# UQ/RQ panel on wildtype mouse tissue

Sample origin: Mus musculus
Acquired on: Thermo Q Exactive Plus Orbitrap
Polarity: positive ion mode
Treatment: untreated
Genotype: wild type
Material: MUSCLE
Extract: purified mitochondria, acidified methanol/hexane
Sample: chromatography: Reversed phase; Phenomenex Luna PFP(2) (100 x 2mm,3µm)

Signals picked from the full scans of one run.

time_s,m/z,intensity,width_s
309,757.683,2.2e4,10
309,956.751,2.1e4,6
309,640.582,1.9e4,20
309,635.565,1.8e4,3
309,707.676,1.5e4,7
310,884.730,5.2e4,9
310,727.579,3.7e4,2
310,728.570,3.1e4,2
310,679.484,3.0e4,21
310,749.549,2.9e4,7
310,810.709,2.2e4,16
310,942.237,2.0e4,6
310,861.733,1.7e4,2
310,619.432,1.3e4,4
310,962.735,1.3e4,4
310,781.417,1.3e4,2
310,656.617,1.3e4,6
310,765.526,1.2e4,3
310,641.588,4.9e4,9
310,941.728,4.4e4,7
310,766.532,4.3e4,42
310,935.696,3.6e4,4
310,808.719,3.4e4,15
310,925.762,2.4e4,4
310,859.717,2.4e4,15
310,643.612,2.2e4,7
310,760.582,2.0e4,10
310,753.655,1.9e4,5
310,705.512,1.9e4,5
310,729.642,1.8e4,7
310,759.591,1.7e4,2
311,827.715,5.1e4,10
311,834.724,4.5e4,7
311,706.674,3.2e4,5
311,812.679,3.2e4,4
311,808.707,3.1e4,6
311,682.608,3.1e4,2
311,755.679,3.1e4,12
311,863.752,3.1e4,8
311,754.659,2.8e4,7
311,687.560,2.8e4,8
311,957.754,2.5e4,4
311,683.620,2.4e4,9
311,732.542,2.2e4,7
311,704.519,2.2e4,221
311,711.649,1.7e4,14
311,703.530,1.7e4,24
311,601.591,1.5e4,4
311,620.603,1.4e4,12
311,721.499,1.3e4,10
311,742.636,1.3e4,6
311,992.764,5.3e4,2
311,792.584,2.5e4,11
311,659.615,2.1e4,20
311,752.704,1.7e4,11
311,792.729,1.5e4,7
311,684.644,1.4e4,11
311,743.635,1.3e4,6
311,654.617,1.3e4,6
311,620.611,1.3e4,5
312,971.259,2.5e4,5
312,796.524,2.4e4,15
312,676.669,2.2e4,6
312,738.667,2.2e4,17
312,784.693,2.1e4,6
312,679.680,1.7e4,6
312,747.690,1.3e4,10
312,767.540,1.3e4,5
312,802.715,1.3e4,6
313,865.686,4.5e4,9
313,940.790,3.4e4,10
313,699.622,2.0e4,8
313,900.760,1.9e4,4
313,732.666,1.7e4,7
313,653.578,1.4e4,4
313,677.653,1.3e4,9
313,642.597,1.3e4,4
313,898.756,3.8e4,11
313,820.720,3.7e4,3
313,968.762,3.1e4,7
313,953.724,2.8e4,12
313,801.682,2.5e4,6
313,782.701,2.2e4,12
313,874.766,1.8e4,10
313,697.645,1.5e4,9
313,662.638,1.4e4,6
314,922.730,3.5e4,5
314,666.463,3.5e4,38
314,817.465,3.3e4,10
314,713.650,3.3e4,11
314,861.754,3.2e4,8
314,924.758,3.1e4,9
314,822.734,3.0e4,11
314,750.728,2.7e4,7
314,788.605,2.0e4,9
314,739.676,1.6e4,6
314,727.615,1.6e4,4
314,615.489,1.5e4,20
314,718.668,1.4e4,15
314,933.818,5.5e4,7
